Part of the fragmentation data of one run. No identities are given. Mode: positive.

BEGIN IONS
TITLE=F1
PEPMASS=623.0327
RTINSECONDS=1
393.9694 23
413.9756 16
415.9703 14
455.9878 17
475.9911 26
477.9891 37
540.0059 100
541.0112 12
558.0178 34
623.0317 92
END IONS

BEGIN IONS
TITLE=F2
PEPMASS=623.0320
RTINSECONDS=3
393.9710 28
413.9767 17
415.9714 16
455.9851 21
475.9922 24
477.9896 39
540.0065 96
541.0062 11
558.0171 36
623.0336 100
END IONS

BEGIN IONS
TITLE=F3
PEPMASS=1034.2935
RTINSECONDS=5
301.1451 12
413.2648 100
414.2733 30
END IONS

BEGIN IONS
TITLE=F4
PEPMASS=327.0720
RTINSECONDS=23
152.0650 7
153.0694 15
166.0721 100
167.0636 8
167.0775 9
217.0277 5
233.0276 9
244.9780 8
251.0415 6
260.9515 6
END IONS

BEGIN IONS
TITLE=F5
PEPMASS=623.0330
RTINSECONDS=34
393.9714 22
413.9760 16
415.9706 14
455.9886 19
475.9925 23
477.9900 39
540.0046 100
541.0074 14
558.0175 34
623.0338 89
END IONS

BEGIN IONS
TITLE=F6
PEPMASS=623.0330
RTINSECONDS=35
331.9507 14
393.9661 23
413.9770 14
415.9728 14
455.9857 21
475.9938 26
477.9900 38
540.0064 100
558.0179 31
623.0330 86
END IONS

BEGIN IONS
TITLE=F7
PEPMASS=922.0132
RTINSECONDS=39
173.0764 3
203.0507 3
255.1059 3
413.2684 3
446.0115 4
494.8871 3
643.9986 3
789.8759 4
790.0019 5
922.0110 100
END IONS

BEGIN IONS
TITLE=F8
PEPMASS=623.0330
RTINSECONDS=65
331.9535 16
393.9715 27
413.9752 15
415.9677 16
455.9856 23
475.9928 30
477.9894 45
540.0050 100
558.0184 36
623.0331 97
END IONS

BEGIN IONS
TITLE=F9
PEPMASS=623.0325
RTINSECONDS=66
331.9535 15
393.9688 24
413.9744 16
415.9707 14
455.9861 22
475.9957 25
477.9887 44
540.0058 100
558.0182 35
623.0338 86
END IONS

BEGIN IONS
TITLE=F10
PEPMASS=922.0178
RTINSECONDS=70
104.0755 3
301.1388 3
421.2343 4
789.9225 3
789.9858 5
922.0214 100
END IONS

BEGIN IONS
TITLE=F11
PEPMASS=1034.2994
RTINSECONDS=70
301.1387 18
413.2647 100
414.1902 5
414.2663 30
END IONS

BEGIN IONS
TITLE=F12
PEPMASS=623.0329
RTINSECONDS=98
331.9535 15
393.9712 23
413.9756 13
415.9710 14
455.9856 18
475.9940 21
477.9891 43
540.0064 100
558.0174 34
623.0331 91
END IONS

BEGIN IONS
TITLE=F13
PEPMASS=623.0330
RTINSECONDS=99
393.9704 25
413.9780 15
415.9694 15
455.9867 22
475.9932 29
477.9882 44
540.0063 100
541.0067 13
558.0156 35
623.0327 91
END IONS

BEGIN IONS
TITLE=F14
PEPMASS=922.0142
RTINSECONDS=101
283.9953 3
730.0664 2
790.9943 3
922.0120 100
END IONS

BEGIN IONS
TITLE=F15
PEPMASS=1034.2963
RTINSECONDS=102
301.1431 13
413.2652 100
414.2662 25
415.2692 5
END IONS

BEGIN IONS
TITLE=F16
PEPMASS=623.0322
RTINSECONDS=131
331.9530 13
393.9704 23
413.9779 16
415.9714 16
455.9890 19
475.9918 25
477.9876 40
540.0054 100
558.0145 38
623.0319 91
END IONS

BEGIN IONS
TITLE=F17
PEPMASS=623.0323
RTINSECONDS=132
331.9541 13
393.9726 23
413.9766 19
415.9702 15
455.9869 20
475.9956 23
477.9897 41
540.0053 100
558.0140 31
623.0308 81
END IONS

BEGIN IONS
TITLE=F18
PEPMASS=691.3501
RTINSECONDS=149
189.0170 6
190.0136 4
301.0737 100
301.1351 9
302.0698 22
303.0637 7
413.1611 4
413.2617 42
414.2215 6
414.2685 14
END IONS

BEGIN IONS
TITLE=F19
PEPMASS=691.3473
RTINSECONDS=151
301.0725 100
301.1419 5
302.0702 15
413.2591 42
414.2691 10
622.0271 4
END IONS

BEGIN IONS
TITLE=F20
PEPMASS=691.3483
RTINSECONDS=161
301.0711 100
301.1379 10
302.0730 13
303.0644 9
413.2652 48
414.2672 13
END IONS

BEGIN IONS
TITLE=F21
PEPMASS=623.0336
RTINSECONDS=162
393.9681 23
413.9775 17
415.9731 15
455.9827 19
475.9945 28
477.9881 41
540.0066 96
541.0024 12
558.0178 31
623.0322 100
END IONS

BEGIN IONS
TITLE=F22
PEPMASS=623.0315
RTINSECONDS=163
331.9526 11
393.9692 27
413.9779 16
415.9719 17
455.9857 22
475.9928 25
477.9878 40
540.0059 100
558.0146 37
623.0314 92
END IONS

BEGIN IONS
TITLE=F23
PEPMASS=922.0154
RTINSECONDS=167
246.9259 4
257.1351 4
301.0674 19
302.0551 6
456.0686 4
789.9758 6
922.0065 100
END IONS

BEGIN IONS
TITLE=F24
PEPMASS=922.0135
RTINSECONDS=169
98.0571 3
301.0646 5
341.8016 2
423.2437 3
466.5275 2
760.6992 2
790.0412 2
922.0192 100
END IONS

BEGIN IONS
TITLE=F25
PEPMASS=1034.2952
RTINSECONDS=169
301.1385 12
413.2607 100
414.2657 39
415.2627 6
622.0079 5
END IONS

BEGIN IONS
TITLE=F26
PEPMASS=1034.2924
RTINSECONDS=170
189.0194 6
301.0970 5
301.1426 18
413.1606 5
413.2631 100
414.2708 33
531.2421 4
643.9949 5
END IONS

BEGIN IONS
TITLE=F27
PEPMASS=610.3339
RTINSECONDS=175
171.0083 6
188.9906 6
189.0128 4
301.1343 23
302.1542 5
413.2631 100
414.2686 27
END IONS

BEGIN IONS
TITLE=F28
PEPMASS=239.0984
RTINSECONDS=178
106.0607 9
125.0122 18
134.0610 24
162.0548 100
163.0560 15
180.0626 41
190.0538 34
207.0790 24
208.0609 90
209.0631 9
END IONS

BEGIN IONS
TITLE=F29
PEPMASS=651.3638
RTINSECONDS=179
189.0112 6
244.0541 15
261.0827 100
262.0853 10
299.0752 6
304.1428 5
313.0772 6
371.1111 5
413.2661 14
414.2611 5
END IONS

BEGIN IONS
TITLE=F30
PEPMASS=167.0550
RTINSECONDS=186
109.0580 23
118.0156 21
120.0736 48
133.0113 68
137.0083 20
151.0241 100
152.0236 25
END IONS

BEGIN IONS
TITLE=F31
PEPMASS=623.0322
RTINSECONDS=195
331.9531 13
393.9680 28
415.9706 17
455.9868 21
475.9937 23
477.9894 44
540.0057 100
541.0131 14
558.0172 30
623.0339 96
END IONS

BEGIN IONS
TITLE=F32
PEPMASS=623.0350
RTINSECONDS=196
393.9720 26
413.9742 17
415.9742 15
455.9890 20
475.9930 30
477.9864 42
540.0073 100
541.0007 15
558.0168 33
623.0336 91
END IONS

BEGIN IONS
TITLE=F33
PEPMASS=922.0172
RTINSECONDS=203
120.0738 2
227.1003 3
242.1283 3
353.1765 3
373.1244 3
373.2246 3
399.1500 3
475.1612 3
789.9963 4
922.0111 100
END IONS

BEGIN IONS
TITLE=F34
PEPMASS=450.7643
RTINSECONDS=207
120.0830 29
169.0979 56
215.1376 100
219.1505 23
247.1246 15
268.1684 28
351.2047 24
355.2266 16
373.2375 22
413.2646 19
END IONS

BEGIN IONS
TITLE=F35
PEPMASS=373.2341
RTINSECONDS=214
117.0706 5
143.0885 6
145.0997 7
159.1193 11
171.1178 6
217.0923 4
245.9311 4
253.1932 19
254.2069 15
373.2328 100
END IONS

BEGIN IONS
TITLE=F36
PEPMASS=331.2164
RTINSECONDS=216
109.1043 86
147.1186 76
187.1447 49
202.0995 98
205.1151 49
216.1246 61
253.1949 98
255.2040 70
271.2005 100
329.2193 47
END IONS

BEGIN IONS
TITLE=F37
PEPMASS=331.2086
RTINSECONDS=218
109.1033 2
145.1005 3
198.0861 3
202.1030 4
216.1156 3
227.0992 2
227.1307 3
255.1061 7
329.1949 11
331.2073 100
END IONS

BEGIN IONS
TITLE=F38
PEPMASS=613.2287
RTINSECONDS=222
184.0662 14
339.1863 16
339.2293 100
340.2333 29
437.1959 15
515.2572 94
516.1998 13
516.2574 21
533.2675 14
613.2289 35
END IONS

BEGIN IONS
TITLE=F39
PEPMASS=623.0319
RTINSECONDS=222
331.9530 13
393.9692 24
413.9776 14
415.9716 15
455.9882 20
475.9949 24
477.9887 39
540.0054 100
558.0155 35
623.0319 88
END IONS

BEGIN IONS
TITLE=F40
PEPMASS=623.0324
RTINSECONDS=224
331.9532 14
393.9699 25
413.9750 14
415.9707 16
455.9883 20
475.9919 25
477.9881 42
540.0051 100
558.0189 35
623.0318 92
END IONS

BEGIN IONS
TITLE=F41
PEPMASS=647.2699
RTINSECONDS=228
184.0759 13
216.0627 9
241.0962 8
255.1150 100
256.1133 10
283.1128 25
284.1165 8
315.0847 19
315.1306 43
572.2656 14
END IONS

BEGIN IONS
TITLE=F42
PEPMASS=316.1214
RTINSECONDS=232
210.0921 32
227.0851 18
227.1175 40
228.1005 17
238.0893 13
240.0857 40
241.0947 22
255.1134 100
256.0993 46
257.1271 14
END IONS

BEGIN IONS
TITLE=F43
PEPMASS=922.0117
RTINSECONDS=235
315.2381 4
374.1467 4
460.2550 4
462.2670 5
463.2763 4
478.2803 7
496.2370 3
498.2743 4
790.0037 5
922.0172 100
END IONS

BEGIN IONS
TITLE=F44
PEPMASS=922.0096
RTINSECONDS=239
411.2420 7
478.2580 12
479.2346 6
479.2673 7
496.2454 6
505.2331 8
536.2719 15
538.2791 6
570.2435 9
922.0136 100
END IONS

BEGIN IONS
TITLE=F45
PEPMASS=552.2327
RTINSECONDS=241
148.0037 19
184.0691 16
255.2091 19
415.3195 11
478.2650 11
500.2421 16
518.2524 21
534.2033 18
536.2264 24
552.2275 100
END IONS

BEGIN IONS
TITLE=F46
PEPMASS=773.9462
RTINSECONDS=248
337.2509 16
338.2541 4
462.2657 100
463.2694 31
464.2669 9
480.2756 43
481.2797 13
498.2864 29
499.2889 8
516.2972 11
END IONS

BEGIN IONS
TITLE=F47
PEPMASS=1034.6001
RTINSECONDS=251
337.2514 12
462.2660 100
463.2692 32
464.2678 10
480.2766 48
481.2801 16
498.2870 33
499.2900 11
516.2985 13
1031.5952 8
END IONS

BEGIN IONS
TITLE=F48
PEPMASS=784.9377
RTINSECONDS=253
337.2518 18
462.2671 93
463.2683 26
464.2673 9
480.2770 37
481.2802 11
498.2870 22
520.2681 22
538.2790 100
539.2846 28
END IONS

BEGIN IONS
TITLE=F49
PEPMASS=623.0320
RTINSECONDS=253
393.9694 23
413.9762 13
415.9695 13
455.9873 22
475.9922 25
477.9897 44
540.0063 100
541.0095 13
558.0164 34
623.0312 90
END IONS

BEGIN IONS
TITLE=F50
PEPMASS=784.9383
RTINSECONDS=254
337.2490 19
462.2646 94
463.2683 31
480.2770 40
481.2784 12
498.2870 24
502.2541 10
520.2688 22
538.2794 100
539.2833 29
END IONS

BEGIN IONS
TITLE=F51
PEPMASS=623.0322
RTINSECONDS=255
393.9700 26
413.9766 15
415.9719 15
455.9863 22
475.9922 21
477.9886 40
540.0056 100
541.0060 12
558.0162 35
623.0310 94
END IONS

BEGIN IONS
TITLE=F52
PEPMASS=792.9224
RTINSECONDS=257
337.2505 22
462.2665 100
463.2716 28
464.2698 14
480.2794 32
498.2897 15
500.2125 12
520.2706 10
538.2806 43
539.2901 10
END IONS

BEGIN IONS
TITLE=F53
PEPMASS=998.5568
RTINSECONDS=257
337.2545 20
338.2590 7
462.2657 100
463.2687 29
464.2697 8
480.2721 29
481.2819 9
498.2863 16
516.2825 4
END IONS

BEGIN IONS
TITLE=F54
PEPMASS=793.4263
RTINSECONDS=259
337.2514 21
462.2641 100
463.2645 31
480.2778 41
481.2768 18
498.2816 18
500.2125 13
520.2752 16
538.2794 77
539.2825 26
END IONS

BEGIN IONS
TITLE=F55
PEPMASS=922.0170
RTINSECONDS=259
149.0245 4
337.2481 7
462.2615 15
463.2660 7
464.2594 4
480.2696 7
498.2881 4
560.2570 4
622.0356 3
922.0143 100
END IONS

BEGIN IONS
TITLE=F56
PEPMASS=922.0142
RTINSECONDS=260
337.2630 6
413.2542 5
418.1462 4
462.2771 14
463.2723 9
480.2684 10
538.2786 4
554.2374 4
789.9702 5
922.0166 100
END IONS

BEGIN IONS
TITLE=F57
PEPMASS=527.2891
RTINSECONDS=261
126.0215 26
148.0055 32
255.2120 35
297.2206 100
298.2253 25
337.2531 60
462.2658 71
463.2703 29
484.2440 27
502.2539 28
END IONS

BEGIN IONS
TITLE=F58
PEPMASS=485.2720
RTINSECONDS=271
135.1105 12
146.1083 9
148.0065 10
161.1296 12
173.1367 20
213.1627 14
255.2135 100
256.2170 32
257.2215 12
273.2207 25
END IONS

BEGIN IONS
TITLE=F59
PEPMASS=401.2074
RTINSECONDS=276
111.0241 17
177.0369 13
180.1751 15
194.1886 33
209.1361 66
240.1955 100
241.1977 21
264.1941 17
298.1815 41
401.2097 39
END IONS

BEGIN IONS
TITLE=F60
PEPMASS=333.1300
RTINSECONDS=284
107.0825 8
186.1232 9
213.1007 13
225.0450 9
241.0948 100
242.1044 12
257.1973 10
269.0856 9
302.1827 11
333.1299 18
END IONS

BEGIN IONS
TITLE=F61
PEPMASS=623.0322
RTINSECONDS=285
393.9711 21
413.9773 13
415.9728 15
455.9858 21
475.9939 20
477.9878 38
540.0065 99
541.0096 12
558.0176 28
623.0311 100
END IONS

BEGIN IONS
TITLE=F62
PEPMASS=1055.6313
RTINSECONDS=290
377.2807 9
502.2989 100
503.3022 28
504.2929 9
520.3066 35
521.3114 12
538.3193 41
539.3218 14
556.3308 34
557.3310 11
END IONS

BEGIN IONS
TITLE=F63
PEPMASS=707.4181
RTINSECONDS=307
245.0776 14
317.1345 100
318.1371 18
END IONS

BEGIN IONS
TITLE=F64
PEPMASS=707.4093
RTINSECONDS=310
245.0776 8
301.1404 7
317.1350 100
318.0970 8
318.1390 20
356.2854 7
413.2277 9
413.2619 19
414.2813 30
415.2715 7
END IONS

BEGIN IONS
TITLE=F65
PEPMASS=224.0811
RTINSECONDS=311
125.0164 100
127.0100 30
149.0272 34
151.0345 20
163.0346 21
165.0099 25
179.0629 25
191.0016 30
207.0351 20
209.0131 30
END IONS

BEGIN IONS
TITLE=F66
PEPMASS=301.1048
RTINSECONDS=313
96.0551 29
102.0934 33
106.0865 100
135.0486 27
145.1014 39
181.0058 28
216.0708 30
259.1505 28
268.9832 39
284.2854 69
END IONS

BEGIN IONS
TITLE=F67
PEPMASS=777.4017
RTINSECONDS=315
184.0702 9
601.2826 11
601.3658 100
602.3777 32
603.3660 10
777.4102 17
END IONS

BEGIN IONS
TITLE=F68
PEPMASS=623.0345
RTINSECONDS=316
393.9671 28
413.9747 17
415.9715 13
455.9889 23
475.9950 30
477.9853 44
540.0052 100
558.0172 39
621.4135 35
623.0338 99
END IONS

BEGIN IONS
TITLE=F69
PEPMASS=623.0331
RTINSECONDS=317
331.9545 13
393.9685 22
413.9762 14
455.9850 19
475.9922 23
477.9882 35
540.0070 100
558.0190 34
621.4175 26
623.0329 99
END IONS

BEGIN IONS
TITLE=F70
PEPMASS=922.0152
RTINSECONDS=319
235.1759 5
297.1682 5
318.1069 6
413.2671 6
455.2826 6
491.2339 6
528.2933 7
578.2696 6
639.1680 5
922.0021 100
END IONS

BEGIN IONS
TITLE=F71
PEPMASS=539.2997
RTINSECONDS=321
121.0984 9
148.0027 29
184.0696 33
201.1660 9
215.1785 10
379.3059 10
414.2660 9
441.3320 100
442.3384 41
459.3347 15
END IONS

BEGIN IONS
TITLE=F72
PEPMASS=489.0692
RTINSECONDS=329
150.0710 4
184.0735 5
286.9919 7
325.0555 5
346.9792 8
347.9680 5
362.9608 4
400.9906 4
427.3157 4
489.0653 100
END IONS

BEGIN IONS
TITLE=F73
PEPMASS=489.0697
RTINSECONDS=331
107.0893 7
115.0497 6
149.0194 8
184.0686 11
233.1380 6
247.0458 6
283.2014 6
324.2525 6
487.3113 7
489.0698 100
END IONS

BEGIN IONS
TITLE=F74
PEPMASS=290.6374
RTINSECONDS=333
104.1111 9
111.0850 5
121.0264 6
131.0769 7
148.9913 10
149.0235 100
181.0410 6
184.0711 29
216.9720 12
219.0617 8
END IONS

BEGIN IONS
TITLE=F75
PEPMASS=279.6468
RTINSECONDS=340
104.1093 19
125.0000 35
149.0169 20
181.0288 24
184.0734 100
190.9621 13
216.9808 30
228.9820 14
240.0995 60
266.9997 18
END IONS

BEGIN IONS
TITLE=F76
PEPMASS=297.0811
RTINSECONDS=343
137.0217 5
165.0178 100
166.0212 9
225.0422 15
265.0204 5
266.9986 22
281.0464 6
283.0306 52
284.0319 11
285.0318 6
END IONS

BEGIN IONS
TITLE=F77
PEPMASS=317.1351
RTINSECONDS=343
207.0311 7
223.0626 12
224.0620 5
225.0426 100
226.0401 24
227.0320 12
228.0448 5
266.9979 5
283.0253 8
299.0616 13
END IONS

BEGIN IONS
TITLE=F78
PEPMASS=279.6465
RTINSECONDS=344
104.1056 23
112.9898 10
149.0128 15
167.0233 9
184.0726 100
190.9639 10
216.9762 20
228.9759 24
240.0990 14
246.9900 9
END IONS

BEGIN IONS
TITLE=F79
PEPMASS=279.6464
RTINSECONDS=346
104.1070 25
112.9916 11
125.0004 10
130.9965 10
149.0138 12
184.0716 100
185.0795 12
190.9595 10
216.9770 20
228.9814 20
END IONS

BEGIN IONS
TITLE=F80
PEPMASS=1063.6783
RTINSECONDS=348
104.1065 52
184.0726 100
483.2497 20
496.3359 26
518.3250 41
520.3369 52
542.3207 50
544.3412 49
566.3208 27
568.3354 30
END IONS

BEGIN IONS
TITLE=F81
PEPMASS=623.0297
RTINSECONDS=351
331.9532 15
393.9710 33
413.9749 17
415.9691 26
455.9891 26
475.9933 28
477.9893 44
540.0066 100
558.0204 36
623.0317 87
END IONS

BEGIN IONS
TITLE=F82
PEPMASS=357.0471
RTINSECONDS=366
165.0897 6
268.9849 10
285.0009 15
303.0237 15
324.9742 13
341.0162 14
342.9949 100
343.9981 34
344.9725 7
345.0023 8
END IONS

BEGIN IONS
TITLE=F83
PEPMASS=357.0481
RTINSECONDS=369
184.0731 17
227.1270 22
233.1890 20
285.0114 16
324.9612 16
340.3532 49
341.3633 28
342.9952 100
343.9991 24
344.9860 22
END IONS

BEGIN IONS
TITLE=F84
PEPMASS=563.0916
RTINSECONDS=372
135.1093 7
165.0795 8
184.0722 18
245.0484 7
286.9932 7
420.9472 6
491.0999 7
499.2877 7
560.2735 11
563.0918 100
END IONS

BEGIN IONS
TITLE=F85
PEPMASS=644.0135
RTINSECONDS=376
149.0226 19
184.0752 23
205.0816 14
245.0697 10
277.1458 8
299.1225 26
329.2050 22
331.2283 9
335.1010 100
461.3310 8
END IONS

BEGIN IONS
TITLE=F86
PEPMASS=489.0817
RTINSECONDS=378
149.0231 23
150.0269 4
204.9594 18
205.9636 3
206.9600 7
245.0764 5
247.0067 5
271.0846 3
297.0623 4
489.0839 100
END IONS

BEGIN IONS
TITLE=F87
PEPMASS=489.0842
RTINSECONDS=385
149.0239 33
160.9740 8
184.0688 11
204.9645 9
206.9484 7
212.1420 8
218.9721 7
229.0047 6
245.0775 8
489.0835 100
END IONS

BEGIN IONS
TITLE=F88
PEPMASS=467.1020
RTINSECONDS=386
149.0226 100
150.0266 10
158.9765 16
160.9734 9
199.0083 7
202.9653 88
204.9632 44
216.9808 31
218.9780 18
245.0123 12
END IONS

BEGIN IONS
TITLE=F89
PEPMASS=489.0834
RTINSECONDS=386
114.0492 3
149.0229 24
150.0254 5
204.9615 22
218.9792 4
248.0141 3
284.9728 3
435.0114 5
487.0684 6
489.0807 100
END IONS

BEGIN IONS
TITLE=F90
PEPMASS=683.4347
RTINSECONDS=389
104.1075 2
149.0196 2
184.0699 9
185.0800 1
340.1021 2
405.1503 2
487.2238 2
487.2901 4
546.3425 2
683.4323 100
END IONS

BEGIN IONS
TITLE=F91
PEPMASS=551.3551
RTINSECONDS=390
104.1037 6
184.0719 37
185.0729 3
301.1407 3
465.2491 2
532.3727 2
551.3541 100
END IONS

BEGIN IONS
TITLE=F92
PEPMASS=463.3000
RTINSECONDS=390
111.0428 3
149.0226 13
158.9780 2
199.0056 2
202.9692 4
212.9871 8
214.9648 2
244.9930 2
337.1640 5
463.3009 100
END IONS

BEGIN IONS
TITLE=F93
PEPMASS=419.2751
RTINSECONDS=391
149.0238 2
184.0761 7
228.9746 2
293.1345 5
294.1390 2
297.0703 2
301.1424 2
341.2568 2
393.1893 3
419.2745 100
END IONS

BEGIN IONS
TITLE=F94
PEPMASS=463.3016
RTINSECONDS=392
149.0240 21
158.9796 2
184.0752 3
196.9929 3
199.0116 3
202.9689 4
212.9886 11
214.9675 8
337.1642 3
463.3015 100
END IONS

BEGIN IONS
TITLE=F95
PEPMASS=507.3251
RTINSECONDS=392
148.9797 4
149.0243 27
167.0567 3
172.9536 5
174.9550 3
184.0717 11
381.1901 3
418.9922 4
505.0622 4
507.3257 100
END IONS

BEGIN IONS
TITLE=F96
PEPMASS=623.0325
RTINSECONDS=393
184.0729 20
393.9691 26
413.9768 17
455.9889 26
475.9912 29
477.9878 42
540.0042 96
541.0034 18
558.0232 26
623.0349 100
END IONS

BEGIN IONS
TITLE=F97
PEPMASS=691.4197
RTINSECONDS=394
184.0734 45
185.0779 4
189.0175 6
301.1392 78
302.1418 9
411.0777 4
413.2643 100
414.1793 4
414.2662 28
415.2666 5
END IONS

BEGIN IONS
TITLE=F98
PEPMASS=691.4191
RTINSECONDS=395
171.0043 5
184.0741 32
189.0135 7
301.1387 85
302.1358 9
411.0936 4
413.2655 100
414.2658 22
415.2530 4
END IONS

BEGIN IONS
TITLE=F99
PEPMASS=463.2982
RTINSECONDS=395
149.0234 44
184.0497 10
198.9709 6
199.0056 11
200.9505 12
212.9840 9
215.0042 7
224.9816 6
243.0031 18
463.3038 100
END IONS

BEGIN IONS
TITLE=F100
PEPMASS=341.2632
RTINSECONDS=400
105.0367 8
119.0892 6
149.0190 6
150.0226 6
152.0608 6
199.0884 6
301.1364 13
322.2799 17
323.2894 7
341.2622 100
END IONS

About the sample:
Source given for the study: animalia
Mass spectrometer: maXis
Preparation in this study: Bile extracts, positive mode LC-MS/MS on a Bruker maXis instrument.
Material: bile
Method: positive mode LC-MS/MS, maXis
Title: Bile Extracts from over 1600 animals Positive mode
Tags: Bile Acids, Animals, Bile Salts
